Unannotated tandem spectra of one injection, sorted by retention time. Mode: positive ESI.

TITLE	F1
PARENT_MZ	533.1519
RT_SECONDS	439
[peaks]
- 352.1515	54
- 371.1183	58
- 399.1485	142
- 411.1152	47
- 427.1432	427
- 428.1477	84
- 439.1614	58
- 446.0698	35
- 471.1330	237
- 472.1353	59
- 533.1513	999

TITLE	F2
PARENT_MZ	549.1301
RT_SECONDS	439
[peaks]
- 70.0648	29
- 72.0801	33
- 86.0597	29
- 181.0855	950
- 182.0885	109
- 232.0977	148
- 261.0081	43
- 284.0516	83
- 291.1446	72
- 299.0593	104
- 315.0360	42
- 347.0634	276
- 348.0655	73
- 349.0621	46
- 363.0411	207
- 363.2249	61
- 364.0433	53
- 427.1436	39
- 441.1606	53
- 455.1389	40
- 459.1162	92
- 473.1299	135
- 474.1380	224
- 475.1395	72
- 515.1399	51
- 521.1321	59
- 547.1671	448
- 549.1285	999

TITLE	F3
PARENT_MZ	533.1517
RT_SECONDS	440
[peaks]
- 70.0648	20
- 86.0594	41
- 181.0860	26
- 352.1522	73
- 371.1180	94
- 379.1383	48
- 384.1216	22
- 399.1472	180
- 400.1521	35
- 411.1120	71
- 412.1174	27
- 425.1279	51
- 427.1435	506
- 428.1461	129
- 439.1069	74
- 439.1587	68
- 471.1327	360
- 472.1359	76
- 473.1322	30
- 533.1505	999

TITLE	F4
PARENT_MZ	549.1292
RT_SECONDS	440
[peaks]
- 70.0651	32
- 86.0605	40
- 181.0857	807
- 182.0886	76
- 232.0962	131
- 284.0521	77
- 291.1446	117
- 299.0597	80
- 315.0347	45
- 347.0629	232
- 348.0649	72
- 363.0398	238
- 363.2276	42
- 441.1609	67
- 455.1374	50
- 459.1153	103
- 473.1306	187
- 474.1368	233
- 475.1385	68
- 515.1401	56
- 521.1334	52
- 547.1666	469
- 549.1279	999

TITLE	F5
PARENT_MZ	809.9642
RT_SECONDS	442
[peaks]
- 70.0648	51
- 72.0806	24
- 126.0551	28
- 200.1390	45
- 263.1378	240
- 264.1405	37
- 360.1913	999
- 361.1950	208
- 362.1958	40
- 459.2582	40
- 809.9596	201

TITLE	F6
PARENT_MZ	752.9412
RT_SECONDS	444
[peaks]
- 70.0650	77
- 72.0803	45
- 197.1256	34
- 211.1446	32
- 263.1382	352
- 264.1431	38
- 360.1915	999
- 361.1948	241
- 752.9423	202

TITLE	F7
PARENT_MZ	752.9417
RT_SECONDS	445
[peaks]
- 70.0652	85
- 72.0811	46
- 263.1401	344
- 264.1413	46
- 360.1921	999
- 361.1957	177
- 459.2601	49
- 752.9435	260

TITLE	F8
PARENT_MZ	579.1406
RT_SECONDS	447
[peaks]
- 86.0604	37
- 181.0864	508
- 232.0975	106
- 283.9993	62
- 298.0111	59
- 347.0113	153
- 361.0253	236
- 362.0291	43
- 515.0851	98
- 531.0851	101
- 547.1123	173
- 548.1147	54
- 564.1169	45
- 579.1393	999

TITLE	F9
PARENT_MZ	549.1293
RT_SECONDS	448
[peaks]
- 181.0855	428
- 182.0888	45
- 199.0246	26
- 201.0777	13
- 227.0195	21
- 232.0960	66
- 233.1016	15
- 261.0066	29
- 291.1453	95
- 300.0291	71
- 332.9922	27
- 363.0397	353
- 364.0421	63
- 365.0361	31
- 412.1208	17
- 413.1097	16
- 427.1415	57
- 428.1461	16
- 441.1590	76
- 442.1643	15
- 444.0920	16
- 455.1378	27
- 459.1147	123
- 460.1196	24
- 473.1301	209
- 474.1378	341
- 475.1408	72
- 476.1358	23
- 487.1055	14
- 491.0864	18
- 519.0795	13
- 521.1343	80
- 522.1366	17
- 531.1198	41
- 532.1241	16
- 549.1282	999

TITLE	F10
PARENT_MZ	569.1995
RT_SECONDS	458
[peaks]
- 181.0859	418
- 182.0887	44
- 232.0978	104
- 254.0413	117
- 317.0527	855
- 318.0558	136
- 319.0493	63
- 453.1605	176
- 454.1614	47
- 470.1104	55
- 471.1180	60
- 485.1316	364
- 486.1360	140
- 487.1328	66
- 569.1999	999

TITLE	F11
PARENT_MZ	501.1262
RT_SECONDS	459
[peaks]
- 131.0160	39
- 440.0960	47
- 443.0841	82
- 453.0712	36
- 467.0847	36
- 471.0783	291
- 472.0841	73
- 485.0942	65
- 486.1012	60
- 501.1268	999

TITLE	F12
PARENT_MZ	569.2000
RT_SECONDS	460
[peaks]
- 181.0859	397
- 182.0892	33
- 232.0969	117
- 254.0417	100
- 302.0309	53
- 317.0529	759
- 318.0549	118
- 319.0525	45
- 453.1603	145
- 454.1625	57
- 470.1068	62
- 471.1145	71
- 485.1320	366
- 486.1343	119
- 569.1995	999

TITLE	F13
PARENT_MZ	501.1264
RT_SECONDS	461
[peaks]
- 131.0165	53
- 395.0805	23
- 407.1165	31
- 440.0992	45
- 443.0856	92
- 453.0717	32
- 455.0866	29
- 471.0800	260
- 472.0824	71
- 485.0952	88
- 486.1019	83
- 501.1265	999

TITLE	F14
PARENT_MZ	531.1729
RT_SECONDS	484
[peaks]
- 181.0856	911
- 182.0896	83
- 201.0788	35
- 232.0968	124
- 268.0573	183
- 269.0598	33
- 316.0447	91
- 331.0679	923
- 332.0703	143
- 333.0645	40
- 457.0813	33
- 485.1296	59
- 499.1467	85
- 500.1510	30
- 503.0880	110
- 517.1030	40
- 531.1721	999

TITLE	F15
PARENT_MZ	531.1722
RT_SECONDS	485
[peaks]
- 181.0855	864
- 182.0890	75
- 201.0779	29
- 232.0966	121
- 268.0562	158
- 316.0443	82
- 331.0677	857
- 332.0707	145
- 333.0661	45
- 485.1309	63
- 499.1453	80
- 503.0874	82
- 517.1050	32
- 531.1714	999

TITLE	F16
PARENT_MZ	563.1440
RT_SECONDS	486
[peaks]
- 181.0854	867
- 182.0888	82
- 201.0780	26
- 232.0963	162
- 233.0993	20
- 300.0289	168
- 301.0310	27
- 302.0257	21
- 315.0365	34
- 332.9932	59
- 348.0164	40
- 363.0397	928
- 364.0421	165
- 365.0366	96
- 501.0708	26
- 517.1030	29
- 531.1182	125
- 532.1213	34
- 533.1045	40
- 563.1436	999

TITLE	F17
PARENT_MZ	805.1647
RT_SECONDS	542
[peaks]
- 181.0858	819
- 182.0892	81
- 232.0970	156
- 233.1021	28
- 542.0514	82
- 605.0629	78
- 606.0646	29
- 773.1378	137
- 774.1432	41
- 805.1641	999

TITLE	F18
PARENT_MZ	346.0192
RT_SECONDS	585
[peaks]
- 315.9734	102
- 330.9966	889
- 332.0005	125
- 333.0011	61
- 346.0201	999

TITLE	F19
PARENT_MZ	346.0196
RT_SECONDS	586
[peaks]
- 299.0269	30
- 315.9737	77
- 330.9969	920
- 332.0008	156
- 332.9953	44
- 346.0199	999

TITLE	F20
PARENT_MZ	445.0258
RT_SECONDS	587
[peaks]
- 167.0151	22
- 181.0316	23
- 215.0192	100
- 239.0207	58
- 249.0042	26
- 252.0271	32
- 276.9993	21
- 287.0381	57
- 292.0197	24
- 293.0293	157
- 294.0324	23
- 295.9991	26
- 303.0155	20
- 307.0087	37
- 308.9698	27
- 311.0233	62
- 319.0093	231
- 320.0160	105
- 322.9877	22
- 331.0102	38
- 332.0179	27
- 339.0184	321
- 340.0223	54
- 341.0134	29
- 351.0170	38
- 351.9891	124
- 364.9958	25
- 367.0123	999
- 368.0160	179
- 369.0122	97
- 379.0130	108
- 397.0237	68

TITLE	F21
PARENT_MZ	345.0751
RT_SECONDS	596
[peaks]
- 85.0753	32
- 97.0755	33
- 123.0250	43
- 124.0339	38
- 171.0303	78
- 184.0010	41
- 199.0243	414
- 200.0285	44
- 211.9958	318
- 213.0018	80
- 214.0101	54
- 227.0196	218
- 230.9599	33
- 230.9953	79
- 245.9833	180
- 261.0070	999
- 262.0107	160
- 263.0041	77
- 296.0653	116
- 330.9969	78

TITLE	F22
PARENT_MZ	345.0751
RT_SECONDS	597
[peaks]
- 97.0757	30
- 123.0263	33
- 138.0495	23
- 171.0289	68
- 184.0012	35
- 199.0244	368
- 200.0275	37
- 203.0018	42
- 211.9961	262
- 213.0024	75
- 214.0114	40
- 217.9877	24
- 227.0190	217
- 228.0225	27
- 230.9591	31
- 230.9966	79
- 232.9937	21
- 245.9837	164
- 261.0068	999
- 262.0096	123
- 263.0038	77
- 263.0851	36
- 281.0419	29
- 296.0645	123
- 297.0656	31
- 330.9974	34

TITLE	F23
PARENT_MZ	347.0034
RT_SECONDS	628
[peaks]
- 91.0546	50
- 331.9816	802
- 332.9863	121
- 347.0055	999

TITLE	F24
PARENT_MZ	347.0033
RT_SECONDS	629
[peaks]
- 91.0540	21
- 316.9585	37
- 331.9818	712
- 332.9841	117
- 333.9805	31
- 347.0050	999

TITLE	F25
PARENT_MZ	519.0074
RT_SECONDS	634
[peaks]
- 199.0247	289
- 211.9961	120
- 214.0112	53
- 227.0206	171
- 245.9839	101
- 261.0075	999
- 262.0110	116
- 263.0042	94
- 409.9781	127
- 471.0084	71

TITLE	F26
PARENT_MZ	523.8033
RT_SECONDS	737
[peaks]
- 89.0598	41
- 105.0699	999
- 106.0729	100
- 523.8079	90

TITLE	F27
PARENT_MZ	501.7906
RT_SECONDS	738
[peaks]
- 89.0603	50
- 105.0701	999
- 106.0733	114
- 133.0856	42

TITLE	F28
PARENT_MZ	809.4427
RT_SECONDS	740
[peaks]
- 806.4951	16
- 809.4451	999

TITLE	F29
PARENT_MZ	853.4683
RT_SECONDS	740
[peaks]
- 105.0702	20
- 850.5242	24
- 853.4717	999

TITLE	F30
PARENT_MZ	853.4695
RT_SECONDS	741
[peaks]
- 89.0598	11
- 105.0698	25
- 850.5217	27
- 851.5279	10
- 853.4702	999

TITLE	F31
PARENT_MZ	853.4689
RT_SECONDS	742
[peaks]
- 105.0696	14
- 850.5240	22
- 853.4712	999

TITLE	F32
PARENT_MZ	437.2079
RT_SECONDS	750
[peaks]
- 113.0269	37
- 149.0241	95
- 160.9911	46
- 167.9962	51
- 177.0015	58
- 186.0067	103
- 195.0129	287
- 204.0192	160
- 204.9807	154
- 217.0536	108
- 222.9921	157
- 235.0634	151
- 241.0019	135
- 242.0714	52
- 247.0638	52
- 251.0757	136
- 253.0745	152
- 261.0443	302
- 270.1013	58
- 271.0857	112
- 279.0539	299
- 279.1061	273
- 283.0827	61
- 297.0648	373
- 298.1324	266
- 307.1385	708
- 308.1420	47
- 315.0777	99
- 335.1169	57
- 353.1278	94
- 409.1837	69
- 437.2086	999

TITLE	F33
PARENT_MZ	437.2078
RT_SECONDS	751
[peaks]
- 113.0273	34
- 149.0236	151
- 160.9917	45
- 167.9958	86
- 177.0016	66
- 179.0004	33
- 186.0072	105
- 195.0133	253
- 204.0168	162
- 204.9804	163
- 217.0536	111
- 222.9917	142
- 223.0429	53
- 235.0643	120
- 241.0029	116
- 242.0686	43
- 247.0626	38
- 251.0762	123
- 253.0754	115
- 261.0435	263
- 265.0767	59
- 270.1016	50
- 271.0850	74
- 279.0542	228
- 279.1068	248
- 297.0647	267
- 298.0688	43
- 298.1333	267
- 307.1378	917
- 308.1397	41
- 315.0760	85
- 316.1444	58
- 335.1173	47
- 353.1279	84
- 409.1833	66
- 437.2074	999

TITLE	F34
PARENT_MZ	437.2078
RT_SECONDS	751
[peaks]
- 113.0276	34
- 149.0227	128
- 167.9964	39
- 177.0018	134
- 186.0071	114
- 195.0123	260
- 204.0177	219
- 204.9811	198
- 217.0527	146
- 222.9920	180
- 223.0446	40
- 235.0643	170
- 241.0017	117
- 247.0643	53
- 251.0754	160
- 253.0737	144
- 260.0811	38
- 261.0431	296
- 265.0752	50
- 270.1011	81
- 271.0856	82
- 279.0533	269
- 279.1054	287
- 283.0828	55
- 297.0640	363
- 298.0689	40
- 298.1317	222
- 307.1374	713
- 308.1422	65
- 315.0754	70
- 316.1425	68
- 335.1166	76
- 353.1263	92
- 409.1812	73
- 437.2074	999

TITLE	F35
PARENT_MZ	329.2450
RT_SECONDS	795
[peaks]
- 91.0538	999
- 240.2683	306
- 329.2461	89

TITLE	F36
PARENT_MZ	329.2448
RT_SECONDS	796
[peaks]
- 91.0540	999
- 240.2677	298
- 329.2429	77

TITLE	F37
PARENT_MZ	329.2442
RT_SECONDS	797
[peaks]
- 91.0539	999
- 240.2681	315
- 329.2447	62

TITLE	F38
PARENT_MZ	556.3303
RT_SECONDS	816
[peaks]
- 89.0593	60
- 105.0695	999
- 106.0735	97
- 133.0856	71

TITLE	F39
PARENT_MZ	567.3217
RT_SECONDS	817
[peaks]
- 89.0598	45
- 105.0695	999
- 106.0727	103
- 133.0845	46

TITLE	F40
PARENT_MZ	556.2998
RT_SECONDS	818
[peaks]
- 89.0596	48
- 105.0695	999
- 106.0731	113
- 133.0853	38
- 554.3253	82
- 556.2988	615

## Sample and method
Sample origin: Burkholderia cenocepacia
Instrument: impact II
This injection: genotype: hmgA mutant (pyomelanin-producing); extract: C18 SPE; method: positive mode, impact II; strain: K56-2; medium: M9 minimal medium
Study: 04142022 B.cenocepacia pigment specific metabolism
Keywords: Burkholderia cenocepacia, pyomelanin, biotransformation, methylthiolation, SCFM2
